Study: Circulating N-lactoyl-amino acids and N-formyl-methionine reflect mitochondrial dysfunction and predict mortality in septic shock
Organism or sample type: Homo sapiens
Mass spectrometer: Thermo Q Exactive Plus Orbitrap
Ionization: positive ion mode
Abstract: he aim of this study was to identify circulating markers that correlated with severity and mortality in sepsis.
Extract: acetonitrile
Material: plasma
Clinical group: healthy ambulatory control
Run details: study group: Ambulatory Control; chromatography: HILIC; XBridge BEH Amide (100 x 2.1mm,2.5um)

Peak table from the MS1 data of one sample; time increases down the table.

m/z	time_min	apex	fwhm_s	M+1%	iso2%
544.296	2.22	7.0e4	8	-	-
71.072	2.22	6.1e4	12	-	-
551.388	2.22	5.8e4	12	-	-
230.140	2.22	5.7e4	84	-	-
167.073	2.22	5.2e4	10	-	-
135.047	2.22	5.1e4	11	-	-
503.327	2.22	5.1e4	18	-	-
146.980	2.22	4.4e4	35	-	-
318.254	2.22	4.3e4	33	-	-
520.733	2.22	3.9e4	16	-	-
194.092	2.22	3.1e4	6	-	-
499.348	2.24	6.9e5	29	10	-
511.358	2.24	3.4e5	29	-	-
125.000	2.24	3.1e5	13	-	-
527.378	2.24	1.6e5	26	-	-
522.313	2.24	8.1e4	11	-	-
496.420	2.24	5.4e4	12	-	-
85.028	2.24	5.2e4	19	-	-
484.365	2.24	4.6e4	27	-	-
339.236	2.24	4.1e4	30	-	-
117.102	2.24	3.5e4	62	-	-
131.090	2.24	3.3e4	23	-	-
496.410	2.26	8.8e4	26	-	-
479.332	2.26	8.0e4	8	-	-
410.100	2.26	4.1e4	14	-	-
442.352	2.26	4.1e4	23	-	-
72.081	2.28	1.7e5	6	-	-
154.063	2.28	8.0e4	12	-	-
530.322	2.28	6.9e4	11	-	-
604.408	2.28	5.9e4	6	-	-
95.085	2.28	4.8e4	19	-	-
111.092	2.28	3.7e4	8	-	-
105.110	2.28	3.3e4	12	-	-
110.183	2.28	3.3e4	7	-	-
124.996	2.28	3.2e4	7	-	-
788.670	2.28	3.1e4	8	-	-
417.341	2.28	3.1e4	18	-	-
120.081	2.28	3.0e4	21	-	-
116.070	2.30	6.4e5	5	11	-
136.039	2.30	5.1e5	6	-	-
